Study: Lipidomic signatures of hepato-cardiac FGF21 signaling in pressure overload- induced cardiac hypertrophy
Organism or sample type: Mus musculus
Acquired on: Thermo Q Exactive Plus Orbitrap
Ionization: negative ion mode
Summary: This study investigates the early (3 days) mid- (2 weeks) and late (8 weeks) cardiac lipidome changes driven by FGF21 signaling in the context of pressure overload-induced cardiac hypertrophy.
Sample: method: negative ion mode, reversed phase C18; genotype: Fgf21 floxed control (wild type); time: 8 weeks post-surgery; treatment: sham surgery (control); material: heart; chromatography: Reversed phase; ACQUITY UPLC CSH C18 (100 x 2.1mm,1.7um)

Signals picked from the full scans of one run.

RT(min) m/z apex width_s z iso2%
6.12 772.5303 1.4e5 4 - -
6.12 839.6198 1.0e5 21 - -
6.12 219.1132 9.3e4 18 - -
6.12 342.8555 7.8e4 13 - -
6.12 581.0433 6.5e4 4 - -
6.12 629.0255 6.0e4 6 - -
6.12 307.0021 5.8e4 16 - -
6.14 844.5960 2.1e5 15 - -
6.14 178.8575 1.9e5 4 - -
6.14 283.0011 8.6e4 22 - -
6.15 156.0653 7.0e4 19 - -
6.15 245.0040 6.6e4 9 - -
6.15 166.8899 6.0e4 8 - -
6.16 762.6008 2.1e5 12 - -
6.16 210.8477 1.3e5 4 - -
6.16 279.1715 8.0e4 19 - -
6.16 166.0861 6.1e4 19 - -
6.17 934.4554 1.8e5 6 1 101
6.17 176.8582 1.7e5 7 - -
6.17 334.8554 1.4e5 9 - -
6.17 856.5117 9.7e4 5 1 -
6.17 212.8449 9.4e4 10 - -
6.17 204.8781 8.7e4 11 - -
6.17 201.8790 8.1e4 10 - -
6.17 747.6098 7.9e4 14 - -
6.17 300.9918 6.9e4 14 - -
6.17 181.8561 6.6e4 9 - -
6.17 267.0062 6.3e4 19 - -
6.17 184.8576 5.9e4 9 - -
6.18 244.8228 2.8e5 9 - -
6.18 242.9055 2.7e5 8 - -
6.18 937.4544 2.6e5 8 1 23
6.18 199.8501 1.6e5 8 - -
6.18 242.8232 1.6e5 8 - -
6.18 248.8256 1.3e5 8 - -
6.18 338.8579 1.1e5 9 - -
6.18 211.8492 1.1e5 10 - -
6.18 161.9123 1.0e5 9 - -
6.18 330.8575 9.6e4 8 - -
6.18 214.8457 8.1e4 10 - -
6.18 659.5137 7.4e4 4 - -
6.18 845.5982 6.9e4 13 - -
6.18 483.0087 6.8e4 18 - -
6.21 246.8236 3.7e5 9 - -
6.21 243.8239 2.6e5 9 - -
6.21 240.8249 2.4e5 8 - -
6.21 336.8561 2.1e5 9 - -
6.21 201.8581 1.7e5 9 - -
6.21 206.8499 1.6e5 29 - -
6.21 245.8242 1.6e5 8 - -
6.21 258.9007 1.3e5 9 - -
6.21 221.1289 1.1e5 18 - -
6.21 179.8559 9.6e4 11 - -
6.21 332.8559 7.0e4 7 - -
6.23 182.8605 1.7e5 12 - -
6.23 210.8477 1.7e5 4 - -
6.23 180.8548 1.1e5 12 - -
6.23 205.8769 8.1e4 8 - -
6.23 335.8565 8.0e4 8 - -
6.23 198.8635 7.6e4 11 - -
6.23 243.9057 6.6e4 8 - -
6.23 788.6892 5.8e4 7 - -
6.24 178.8576 3.5e5 10 - -
6.24 177.8588 3.2e5 11 - -
6.24 810.5665 2.6e5 8 1 -
6.24 179.8590 1.8e5 11 - -
6.24 207.8777 1.4e5 9 - -
6.24 333.8564 1.4e5 9 - -
6.24 150.8882 1.2e5 32 - -
6.24 214.8507 1.1e5 12 - -
6.24 840.6222 7.1e4 19 - -
6.24 313.1650 6.3e4 4 - -
6.25 789.6958 3.1e5 10 - -
6.25 746.6148 2.0e5 11 - -
6.25 209.8490 1.5e5 12 - -
6.25 311.1634 1.2e5 22 - -
6.25 211.8461 5.8e4 8 - -
6.27 513.0189 9.5e4 23 - -
6.27 563.0329 6.8e4 19 - -
6.27 495.0288 6.4e4 22 - -
6.28 545.0260 7.7e4 9 - -
6.29 780.5181 2.0e5 7 - -
6.29 910.4389 1.4e5 12 - -
6.29 349.0130 9.5e4 5 - -
6.29 279.1636 6.8e4 22 - -
6.29 413.0256 6.7e4 22 - -
6.29 475.0222 6.6e4 8 - -
6.29 731.6224 6.4e4 20 - -
6.29 252.9938 6.1e4 5 - -
6.31 1063.4322 1.7e5 4 - -
6.31 1061.4309 1.4e5 5 - -
6.31 726.6452 1.1e5 7 - -
6.31 609.0384 6.9e4 10 - -
6.32 445.0317 1.3e5 8 - -
6.32 317.0065 1.1e5 7 - -
6.32 605.0632 9.4e4 8 - -
6.32 309.1743 9.2e4 14 - -
6.33 631.0406 8.8e4 8 - -
6.33 599.0348 8.4e4 13 - -
6.33 485.0248 6.3e4 8 - -
6.34 255.2327 1.8e5 8 - -
6.34 831.4988 1.1e5 9 - -
6.34 497.0247 1.0e5 9 - -
6.34 170.9897 9.6e4 10 - -
6.34 353.0246 8.4e4 52 - -
6.34 353.2004 7.7e4 10 - -
6.35 912.4401 2.0e5 13 - -
6.35 975.4905 1.8e5 9 - -
6.35 940.5377 1.6e5 12 - -
6.35 816.5330 1.3e5 9 - -
6.35 747.5665 9.6e4 6 - -
6.35 861.5919 7.8e4 6 - -
6.36 860.4395 3.3e5 9 1 -
6.36 921.4601 1.8e5 6 - -
6.36 843.5512 1.6e5 8 - -
6.36 250.9945 1.1e5 13 - -
6.36 527.0347 7.4e4 13 - -
6.36 220.9870 6.2e4 10 - -
6.38 265.0104 1.2e5 7 - -
6.38 341.0040 1.1e5 7 - -
6.38 267.0095 1.0e5 5 - -
6.38 415.0211 8.9e4 12 - -
6.38 331.0219 6.8e4 5 - -
6.39 878.4289 3.5e5 8 1 -
6.39 911.4377 3.2e5 13 - -
6.39 174.8597 3.1e5 14 - -
6.39 806.5348 1.7e5 11 1 -
6.39 830.4963 1.5e5 13 - -
6.39 200.9971 1.4e5 3 - -
6.39 235.0029 1.0e5 6 - -
6.39 349.0133 1.0e5 15 - -
6.39 529.0307 9.7e4 22 - -
6.39 371.0154 7.9e4 6 - -
6.41 709.6471 1.3e5 28 - -
6.41 211.8491 1.0e5 10 - -
6.41 793.5575 9.9e4 6 - -
6.41 673.0511 9.2e4 4 - -
6.41 317.0067 8.4e4 18 - -
6.41 230.9878 8.2e4 17 - -
6.41 171.0063 7.4e4 8 - -
6.41 591.0477 7.2e4 11 - -
6.41 365.0247 6.4e4 6 - -
6.41 774.5848 6.1e4 6 - -
6.42 819.5379 1.6e5 11 - -
6.42 820.4235 1.2e5 4 1 -
6.42 152.9955 7.4e4 14 - -
6.42 212.9969 6.5e4 4 - -
6.42 257.0049 6.2e4 55 - -
6.42 533.0423 6.1e4 6 - -
6.42 525.0190 6.0e4 9 - -
6.43 197.0022 8.4e4 5 - -
6.43 485.0248 6.8e4 38 - -
6.43 224.9952 6.2e4 39 - -
6.43 264.9906 6.0e4 21 - -
6.44 758.5136 3.5e5 9 1 -
6.44 792.5548 1.5e5 13 - -
6.44 966.5537 1.0e5 6 - -
6.44 323.0135 9.0e4 8 - -
6.44 331.0224 8.5e4 22 - -
6.44 786.5661 8.0e4 7 - -
6.44 431.0161 7.6e4 28 - -
6.44 611.0340 7.5e4 4 - -
6.44 285.0004 7.4e4 9 - -
6.44 583.0398 7.1e4 42 - -
6.44 267.0062 6.8e4 44 - -
6.44 395.0352 6.7e4 10 - -
6.44 239.0140 6.4e4 7 - -
6.46 158.8917 2.5e5 8 - -
6.46 869.5669 1.1e5 9 - -
6.46 1001.5063 1.0e5 6 - -
6.46 387.0269 9.8e4 42 - -
6.46 179.8559 9.4e4 12 - -
6.46 842.5480 9.2e4 7 - -
6.46 333.8564 8.3e4 9 - -
6.46 248.8256 6.8e4 7 - -
6.46 164.9956 6.7e4 6 - -
6.46 248.9988 6.6e4 9 - -
6.46 159.9775 6.4e4 10 - -
6.46 236.9953 5.9e4 43 - -
6.48 209.8489 2.0e5 9 - -
6.48 367.0039 9.2e4 17 - -
6.48 242.8230 7.9e4 9 - -
6.48 307.0020 6.7e4 6 - -
6.48 263.0130 6.5e4 12 - -
6.48 245.8240 6.1e4 7 - -
6.48 300.9915 5.8e4 13 - -
6.48 675.0465 5.7e4 5 - -
6.50 818.5348 2.9e5 18 - -
6.50 212.8486 2.6e5 12 - -
6.50 886.4554 1.9e5 8 1 -
6.50 210.8478 1.8e5 10 - -
6.50 182.8554 1.8e5 14 - -
6.50 856.5113 1.4e5 10 1 -
6.50 214.8506 1.4e5 12 - -
6.50 244.8227 1.3e5 12 - -
6.50 580.4948 1.2e5 6 - -
6.50 188.9970 1.2e5 10 - -
6.50 242.9055 9.7e4 12 - -
6.50 208.8481 9.0e4 11 - -
6.50 451.0394 8.2e4 31 - -
